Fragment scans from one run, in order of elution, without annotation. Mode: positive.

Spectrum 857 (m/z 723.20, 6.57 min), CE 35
342.18 3
381.21 100

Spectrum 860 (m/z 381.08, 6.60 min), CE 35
201.00 3
219.14 5
311.28 16
312.01 100
313.08 17
314.11 12

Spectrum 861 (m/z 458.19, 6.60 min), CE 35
265.20 8
289.14 4
290.79 2
302.94 5
325.32 7
360.98 14
362.22 100
367.22 30
381.08 11
411.23 6
413.30 9
427.32 4

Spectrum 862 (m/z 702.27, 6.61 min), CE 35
271.25 17
289.11 6
325.11 28
341.88 7
342.73 44
359.54 32
360.37 100
361.02 16
403.84 7
504.93 13
508.09 9
523.00 23
586.62 14
587.23 7

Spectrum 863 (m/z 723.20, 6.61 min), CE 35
381.12 100
381.75 11
526.71 13

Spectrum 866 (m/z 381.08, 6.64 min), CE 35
201.11 3
310.13 2
311.31 11
312.05 100
313.06 16
314.10 10

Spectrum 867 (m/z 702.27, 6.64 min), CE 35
253.22 38
324.91 9
342.84 75
354.35 61
359.35 36
360.11 47
432.06 10
509.20 17
522.99 75
525.14 100
531.03 30
627.56 31
634.80 69

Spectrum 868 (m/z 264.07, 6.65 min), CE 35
228.08 25
246.08 100

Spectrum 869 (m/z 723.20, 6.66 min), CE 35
381.21 100

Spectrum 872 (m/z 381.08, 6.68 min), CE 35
312.02 100
313.00 13
314.06 11

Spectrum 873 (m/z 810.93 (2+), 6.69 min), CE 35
666.16 17
680.14 69
681.11 13
722.41 8
723.08 12
736.70 100
737.58 19
788.17 14
793.27 8
1065.57 11
1164.55 22
1165.60 16
1166.70 5
1221.68 10

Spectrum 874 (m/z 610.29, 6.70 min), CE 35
195.10 16
236.24 11
365.23 12
366.25 6
368.23 13
396.53 8
397.31 100
398.30 25
399.37 3
436.13 13
448.28 93
449.35 27
577.35 24
578.36 10

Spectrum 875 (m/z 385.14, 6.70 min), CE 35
129.15 5
139.16 4
147.04 7
157.04 7
193.09 100
204.22 8
287.52 3
288.27 2
366.28 2

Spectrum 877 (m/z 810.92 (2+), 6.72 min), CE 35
666.18 20
680.13 53
681.04 13
722.77 16
728.22 7
736.62 100
737.60 16
788.16 17
793.39 9
1065.55 11
1164.62 18
1165.60 10
1221.70 11
1222.68 5

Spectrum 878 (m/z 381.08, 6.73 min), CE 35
311.95 100
312.96 16
314.02 8

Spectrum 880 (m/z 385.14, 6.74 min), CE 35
129.13 5
138.25 7
147.17 5
157.02 7
186.29 5
193.12 100
204.14 24
222.21 3
287.47 11
288.32 3
289.30 3
294.96 2
366.00 10
367.16 3

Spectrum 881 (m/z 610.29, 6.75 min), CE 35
195.11 15
236.25 7
365.30 11
366.39 5
368.15 13
369.39 4
397.24 100
398.29 23
436.26 13
448.26 96
449.28 24
450.29 4
577.32 25
578.38 9

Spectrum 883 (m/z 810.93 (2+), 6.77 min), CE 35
666.08 13
667.00 7
680.10 61
681.12 15
722.70 17
736.63 100
737.62 19
788.20 14
793.57 8
1065.51 6
1164.68 20
1165.63 10
1221.67 11
1222.70 6

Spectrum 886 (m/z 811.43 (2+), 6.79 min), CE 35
666.14 19
680.09 57
681.00 16
722.75 14
727.67 6
736.66 100
737.59 19
788.25 17
793.27 8
1065.55 10
1066.62 6
1164.57 18
1165.58 14
1221.57 8

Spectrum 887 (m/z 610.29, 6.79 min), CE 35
195.15 13
236.29 9
365.29 13
366.33 4
368.20 10
395.30 3
397.24 100
398.27 19
436.21 11
448.28 96
449.23 17
577.29 21
578.40 7
592.36 4

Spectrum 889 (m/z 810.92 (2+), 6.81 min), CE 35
665.88 11
666.58 10
680.07 49
681.18 9
722.73 16
736.65 100
737.53 14
788.25 21
793.03 5
1065.54 8
1164.56 16
1165.62 10
1221.70 8
1222.65 6

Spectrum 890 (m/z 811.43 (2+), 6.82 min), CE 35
666.11 14
680.12 48
681.03 12
722.80 14
736.64 100
737.49 15
738.17 5
788.23 14
793.22 8
1065.55 7
1164.66 18
1165.63 9
1221.76 9
1222.65 6

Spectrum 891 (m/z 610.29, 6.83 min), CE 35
195.13 13
236.28 7
365.35 14
366.33 6
368.33 9
396.60 9
397.31 84
398.34 21
436.33 11
448.25 100
449.29 22
450.37 3
577.31 22
578.40 7

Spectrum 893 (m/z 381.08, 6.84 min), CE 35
311.98 100
313.07 10
314.02 10

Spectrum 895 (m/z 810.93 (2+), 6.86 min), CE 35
665.97 30
666.81 11
679.91 76
680.54 61
722.61 27
727.70 11
736.40 100
737.08 99
787.90 16
788.68 19
1065.56 18
1164.56 38
1165.61 16
1221.69 15

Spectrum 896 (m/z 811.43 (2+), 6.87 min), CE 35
665.85 16
666.47 12
680.11 95
681.12 20
722.62 23
736.39 100
737.00 95
737.67 32
788.14 28
793.28 14
1065.50 14
1164.62 37
1165.59 25
1221.70 15

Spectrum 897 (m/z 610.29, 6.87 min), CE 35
195.18 16
236.28 7
365.23 14
366.25 6
368.16 16
396.66 12
397.29 98
398.26 26
399.29 4
436.22 11
448.27 100
449.29 23
577.33 28
578.31 6

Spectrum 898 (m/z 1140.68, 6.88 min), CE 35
915.16 2
1010.40 3
1053.73 6
1054.67 2
1081.62 100
1082.67 56
1083.72 21
1084.72 8
1112.65 2
1121.68 37
1122.72 22
1123.77 9

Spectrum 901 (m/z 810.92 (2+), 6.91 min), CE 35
666.17 13
680.12 52
681.07 16
722.41 10
723.20 7
727.90 8
736.64 100
737.57 15
787.92 9
788.69 9
1065.50 10
1164.70 14
1165.68 9
1221.64 7

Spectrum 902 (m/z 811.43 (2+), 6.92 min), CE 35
666.16 15
680.13 63
681.11 11
722.71 14
727.73 7
736.64 100
737.59 21
788.16 16
793.70 7
1065.60 7
1164.65 17
1165.64 12
1221.62 7
1222.56 6

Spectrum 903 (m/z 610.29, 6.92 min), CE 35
195.20 17
236.20 9
365.32 18
368.40 12
396.70 9
397.34 83
398.29 27
399.38 4
436.24 13
437.24 4
448.26 100
449.28 26
577.35 21
578.38 9

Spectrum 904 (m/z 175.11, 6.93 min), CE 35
70.19 6
90.10 2
112.06 100
113.06 6
114.10 4
115.12 2
116.21 3
128.29 15
129.10 48
130.17 6
140.17 9
157.09 23
158.09 34
159.20 3

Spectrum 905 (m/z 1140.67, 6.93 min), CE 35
831.17 4
914.58 6
916.24 3
967.59 5
1010.56 4
1053.91 5
1081.64 100
1082.68 76
1083.63 22
1084.67 11
1111.70 3
1121.77 44
1122.71 34
1123.77 11

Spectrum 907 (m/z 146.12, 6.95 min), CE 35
60.06 19
87.04 100
88.10 4

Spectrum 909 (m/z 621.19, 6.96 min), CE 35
255.03 15
281.00 39
298.94 79
322.94 100
431.04 13
454.93 22
459.33 12
470.40 28
488.88 24
556.54 15
595.12 13
602.17 55
603.18 28
603.93 26

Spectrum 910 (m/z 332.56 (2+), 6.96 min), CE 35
123.05 100
124.10 7
136.16 5
152.17 5
170.19 3
232.21 4
313.56 3
314.20 39
315.21 8
428.05 3
524.11 53
525.21 10
542.00 93
543.02 20

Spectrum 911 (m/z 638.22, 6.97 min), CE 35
255.12 21
281.06 27
298.97 79
304.90 12
322.83 100
430.89 21
436.70 10
454.72 29
470.08 11
470.84 24
488.10 14
488.86 31
602.77 16
620.71 17

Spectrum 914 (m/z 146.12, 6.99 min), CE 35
60.16 20
86.98 100
88.06 4
127.05 2

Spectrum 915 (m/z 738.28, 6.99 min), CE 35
247.02 9
255.21 70
256.26 13
268.94 10
272.82 19
281.07 45
298.80 39
305.11 15
322.22 17
322.91 100
338.75 12
470.77 31
572.21 55
573.18 12

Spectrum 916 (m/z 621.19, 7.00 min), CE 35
264.92 40
280.99 61
298.97 83
322.95 89
391.29 30
412.34 38
419.26 35
427.55 100
471.11 34
474.32 28
488.76 34
589.29 27
603.05 73
603.93 42

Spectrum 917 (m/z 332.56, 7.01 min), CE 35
108.25 3
123.11 100
124.15 9
136.07 5
152.08 4
170.19 7
301.35 2
313.15 4
314.19 73
315.18 10
316.42 5
324.04 2

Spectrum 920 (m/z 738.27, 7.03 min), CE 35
230.44 23
245.05 14
255.16 100
268.92 51
281.10 29
299.26 26
322.49 24
323.11 44
431.18 18
470.74 24
535.55 13
572.12 56
715.47 14
716.78 14

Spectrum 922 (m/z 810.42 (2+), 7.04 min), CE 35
666.10 21
680.14 73
681.11 16
722.71 20
723.65 7
736.64 100
737.70 26
788.14 15
793.29 8
1065.57 9
1164.62 22
1165.64 12
1221.70 11
1222.67 7

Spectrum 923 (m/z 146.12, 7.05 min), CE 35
60.02 17
87.02 100
88.06 4
99.08 2
127.08 9
130.00 7

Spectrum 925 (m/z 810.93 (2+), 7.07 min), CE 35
666.13 20
680.11 56
681.16 17
722.36 14
722.97 6
736.63 100
737.55 20
788.23 18
793.63 10
1065.52 10
1066.74 6
1164.62 21
1165.66 11
1221.65 9

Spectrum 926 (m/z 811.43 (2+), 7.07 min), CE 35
665.82 20
666.48 13
680.09 98
680.88 19
722.68 26
736.39 98
737.13 100
738.05 12
788.19 41
793.66 13
1065.50 15
1164.56 37
1165.61 21
1221.63 11

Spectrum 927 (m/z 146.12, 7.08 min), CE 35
60.09 20
87.02 100
88.03 4
99.09 3
127.01 10
130.10 14

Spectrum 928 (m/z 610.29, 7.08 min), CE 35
195.13 17
236.29 7
365.31 12
368.12 10
396.42 6
397.28 91
398.32 24
399.46 4
436.23 13
448.29 100
449.28 23
450.30 5
577.32 24
578.32 8

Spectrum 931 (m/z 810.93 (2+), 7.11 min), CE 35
666.08 25
679.84 53
680.62 49
722.73 26
736.39 81
737.16 100
788.19 25
788.99 9
793.70 13
994.57 8
1065.53 12
1164.64 31
1165.64 19
1221.55 11

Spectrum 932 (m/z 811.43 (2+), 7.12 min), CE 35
666.16 20
680.09 59
681.04 12
722.76 10
727.67 6
736.64 100
737.61 21
788.03 13
793.31 10
1065.52 8
1066.63 6
1164.55 22
1165.61 13
1221.69 10

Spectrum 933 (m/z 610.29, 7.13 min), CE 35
195.22 16
236.13 8
348.32 4
365.22 14
368.40 13
397.28 100
398.35 25
436.15 15
437.14 4
448.29 98
449.26 24
450.38 5
577.33 25
578.32 6

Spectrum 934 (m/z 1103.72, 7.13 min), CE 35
485.48 15
486.38 14
487.37 7
607.29 7
647.36 24
648.33 8
665.29 100
666.33 44
892.50 12
1043.40 42
1044.44 34
1045.69 12
1083.60 17
1084.54 17

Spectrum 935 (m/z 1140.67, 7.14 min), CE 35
914.51 3
1010.66 7
1011.72 3
1053.40 4
1081.64 100
1082.64 69
1083.68 30
1084.61 10
1111.55 4
1121.66 38
1122.73 25
1123.75 10
1124.73 3

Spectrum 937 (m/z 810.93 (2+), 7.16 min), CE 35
665.85 10
666.61 11
680.09 59
681.03 11
722.69 15
727.77 9
736.65 100
737.49 15
787.92 8
788.66 12
1065.53 9
1164.58 22
1165.58 13
1221.61 8

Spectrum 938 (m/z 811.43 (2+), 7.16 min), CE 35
665.80 9
666.54 9
679.87 29
680.60 32
722.39 7
723.17 9
736.68 100
737.68 15
788.12 14
793.28 7
1065.53 9
1164.64 18
1165.62 10
1221.53 6

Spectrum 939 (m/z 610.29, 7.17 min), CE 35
174.26 4
195.11 17
236.31 8
365.25 9
368.27 8
397.24 100
398.28 20
399.51 3
436.35 11
448.24 84
449.28 23
577.37 20
578.41 8
591.36 3

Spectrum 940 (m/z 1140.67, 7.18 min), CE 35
914.97 2
1010.14 3
1010.83 3
1011.70 2
1053.86 4
1054.82 3
1081.72 100
1082.67 56
1083.76 21
1084.72 7
1111.82 3
1121.70 43
1122.70 18
1123.78 6

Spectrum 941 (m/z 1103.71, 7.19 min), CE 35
485.31 13
486.38 12
607.37 11
647.28 19
665.35 100
666.39 49
667.42 11
891.81 9
892.55 11
893.49 8
1043.32 36
1044.50 29
1083.73 19
1084.69 18

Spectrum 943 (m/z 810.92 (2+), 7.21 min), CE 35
665.85 12
666.64 10
679.84 33
680.62 41
722.65 15
736.60 100
737.56 25
788.18 20
793.39 10
1065.62 9
1164.63 20
1165.61 12
1221.62 7
1222.58 6

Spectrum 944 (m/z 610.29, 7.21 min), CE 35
195.15 14
236.23 7
365.27 13
366.22 4
368.22 11
397.24 100
398.27 25
399.35 3
436.20 10
448.30 98
449.26 23
450.25 4
577.32 21
578.31 7

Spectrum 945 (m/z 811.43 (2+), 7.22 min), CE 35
666.13 16
680.08 65
681.17 14
722.64 13
736.65 100
737.60 23
788.19 16
793.12 7
794.09 5
1065.61 8
1164.56 17
1165.62 14
1221.69 6
1222.64 6

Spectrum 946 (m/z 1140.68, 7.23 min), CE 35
1010.72 3
1053.65 3
1081.67 100
1082.70 51
1083.74 20
1084.71 6
1111.77 3
1121.80 44
1122.72 21
1123.63 10

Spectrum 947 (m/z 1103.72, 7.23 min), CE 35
485.33 15
486.26 11
607.29 13
647.49 21
648.51 9
665.36 100
666.42 40
667.37 7
834.72 7
892.50 13
1043.43 37
1044.63 25
1083.79 19
1084.62 11

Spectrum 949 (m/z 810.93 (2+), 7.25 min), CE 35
665.91 12
666.59 16
680.10 61
681.06 13
722.42 11
723.18 10
736.69 100
737.55 14
787.86 9
788.61 14
1065.52 9
1164.64 18
1165.65 14
1221.66 9

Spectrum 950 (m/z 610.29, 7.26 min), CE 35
195.17 14
236.24 6
365.27 13
366.35 4
368.22 10
397.24 100
398.33 23
436.24 13
448.24 97
449.23 23
450.34 5
577.30 27
578.36 6
592.30 4

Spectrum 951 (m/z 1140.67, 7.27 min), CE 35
1010.47 3
1053.68 6
1081.66 100
1082.65 57
1083.62 19
1084.66 5
1111.60 4
1121.67 37
1122.67 26
1123.63 8
1124.75 2

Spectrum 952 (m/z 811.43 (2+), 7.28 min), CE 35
666.11 15
680.09 49
681.17 13
722.60 14
728.29 5
736.64 100
737.62 23
788.23 16
793.60 8
1065.52 8
1164.55 14
1165.64 14
1166.68 5
1221.67 6

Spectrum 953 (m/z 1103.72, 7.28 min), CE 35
339.19 6
485.45 12
486.40 11
607.39 13
647.29 22
648.27 7
665.37 100
666.38 31
892.42 16
1043.43 33
1044.58 24
1045.50 7
1083.62 17
1084.56 11

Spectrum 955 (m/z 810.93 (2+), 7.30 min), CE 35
666.18 17
680.08 65
681.06 12
722.64 16
736.64 100
737.62 17
788.14 16
792.97 5
794.00 5
1065.55 7
1164.57 20
1165.60 16
1221.66 7
1222.70 6

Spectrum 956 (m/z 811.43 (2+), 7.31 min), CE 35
666.14 27
679.84 51
680.56 45
722.75 20
736.43 100
737.20 87
788.19 21
789.03 9
793.52 10
1065.55 10
1164.61 28
1165.61 16
1221.71 12
1222.72 9

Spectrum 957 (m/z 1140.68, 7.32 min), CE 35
1010.54 5
1011.76 2
1053.72 3
1054.45 3
1081.66 100
1082.68 70
1083.65 26
1084.62 5
1111.66 4
1112.83 3
1121.66 40
1122.61 26
1123.77 11
1124.85 2

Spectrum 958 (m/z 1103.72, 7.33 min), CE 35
339.18 7
485.34 8
486.29 10
607.16 11
647.38 18
665.29 100
666.38 32
667.42 10
892.52 12
1043.49 28
1044.47 19
1045.63 7
1083.71 15
1084.75 13

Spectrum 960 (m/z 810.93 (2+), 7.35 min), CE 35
666.11 22
680.07 57
681.07 14
722.61 18
727.63 6
736.67 100
737.62 23
788.31 17
793.23 9
1065.56 8
1164.59 22
1165.64 11
1221.65 8
1222.62 8

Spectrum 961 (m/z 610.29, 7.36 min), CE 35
195.15 17
236.15 7
365.29 11
366.29 5
368.17 12
397.20 100
398.30 23
399.40 4
436.23 10
448.25 85
449.28 25
450.33 5
577.35 22
578.37 6

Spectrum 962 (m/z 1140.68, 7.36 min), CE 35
879.61 3
1010.61 4
1053.79 4
1054.79 3
1081.61 100
1082.68 71
1083.75 37
1084.84 9
1111.82 5
1121.71 39
1122.67 36
1123.70 12
1124.65 3

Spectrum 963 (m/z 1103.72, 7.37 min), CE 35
485.48 9
486.47 10
607.36 13
647.34 19
665.41 100
666.37 37
834.31 9
892.31 13
893.37 10
1043.49 27
1044.37 18
1045.45 9
1083.63 19
1084.75 11

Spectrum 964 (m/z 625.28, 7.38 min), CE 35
195.30 4
353.35 3
354.21 2
363.38 3
381.25 9
395.25 12
396.29 4
411.40 8
413.27 53
414.30 9
593.24 12
607.36 100
608.42 33
609.43 4

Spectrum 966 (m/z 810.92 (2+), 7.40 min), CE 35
666.17 16
680.08 54
681.09 12
722.66 14
728.02 7
736.62 100
737.52 20
788.12 16
793.18 8
1065.61 8
1066.60 7
1164.60 21
1165.65 9
1221.64 7

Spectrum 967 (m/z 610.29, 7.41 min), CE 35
195.08 17
224.31 3
236.21 8
365.17 13
366.36 4
368.36 9
397.23 95
398.27 23
436.14 13
448.29 100
449.24 22
450.26 4
577.27 21
578.40 7

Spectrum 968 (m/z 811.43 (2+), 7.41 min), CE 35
666.15 19
680.12 58
681.09 13
722.59 14
727.90 8
736.67 100
737.62 22
788.14 19
793.64 10
1065.60 9
1164.59 22
1165.62 12
1221.63 8
1222.63 6

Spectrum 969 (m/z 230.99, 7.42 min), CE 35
86.14 16
130.16 9
142.25 15
166.26 17
167.94 8
184.07 26
185.16 10
186.34 17
194.28 22
202.24 24
203.30 7
212.19 100
213.10 20
214.26 61

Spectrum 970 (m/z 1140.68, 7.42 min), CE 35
1053.71 5
1054.69 4
1081.65 100
1082.68 54
1083.77 20
1084.70 5
1111.60 3
1121.70 42
1122.57 22
1123.72 5
1124.84 2

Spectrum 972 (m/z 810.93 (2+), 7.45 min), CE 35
666.09 24
680.11 100
681.16 23
722.59 22
736.46 99
737.13 81
788.15 26
793.25 12
994.44 8
1065.59 16
1164.60 31
1165.65 20
1221.61 16
1222.66 8

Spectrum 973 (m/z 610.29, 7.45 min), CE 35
174.15 4
195.10 14
236.24 8
365.25 11
366.32 4
368.38 10
397.23 100
398.25 24
399.37 5
436.24 14
448.23 98
449.21 25
577.37 28
578.47 7

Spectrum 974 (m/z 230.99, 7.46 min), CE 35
142.28 7
145.05 9
152.28 7
157.04 6
166.26 6
182.14 14
184.07 21
185.04 6
186.23 11
194.32 14
199.27 6
212.15 100
213.15 20
214.17 35

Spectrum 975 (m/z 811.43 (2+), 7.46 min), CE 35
666.12 25
679.89 58
680.57 48
722.43 12
723.21 18
727.67 9
736.40 100
737.11 99
788.13 28
994.52 9
1065.56 14
1164.63 37
1165.57 19
1221.65 17

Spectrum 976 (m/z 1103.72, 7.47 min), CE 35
485.48 12
486.31 12
607.25 15
647.35 32
648.31 10
665.33 100
666.32 54
667.34 11
892.40 14
893.57 7
1043.50 41
1044.46 26
1083.70 27
1084.70 11

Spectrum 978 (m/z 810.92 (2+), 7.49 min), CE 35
666.09 21
680.09 56
681.07 10
722.63 14
736.68 100
737.63 18
787.96 9
788.68 8
1065.61 6
1066.60 6
1164.63 20
1165.63 10
1221.60 9
1222.69 6

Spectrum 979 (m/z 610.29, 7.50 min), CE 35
195.17 15
236.14 9
365.22 13
366.22 5
368.28 11
396.51 5
397.36 91
398.42 23
436.30 13
437.25 4
448.28 100
449.32 21
577.38 21
578.38 10

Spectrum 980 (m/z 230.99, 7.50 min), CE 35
86.03 7
113.93 9
140.26 5
156.22 7
176.35 5
182.14 11
183.37 6
184.34 9
186.16 6
188.03 7
194.30 21
212.21 100
213.02 21
214.22 21

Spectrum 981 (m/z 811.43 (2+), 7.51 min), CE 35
665.80 12
666.57 17
680.15 100
681.15 17
722.69 28
736.40 88
737.01 75
737.70 29
787.91 16
788.63 12
1065.54 15
1164.58 27
1165.61 16
1221.64 13

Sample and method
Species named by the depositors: Solanum melongena
Instrument: LTQ-FT (Thermo Fisher Scientific)
This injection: organism: Solanum melongena; tissue: fruit; cultivar: Senryounigou
Project: Comparison of metabolites among eggplant fruit tissues
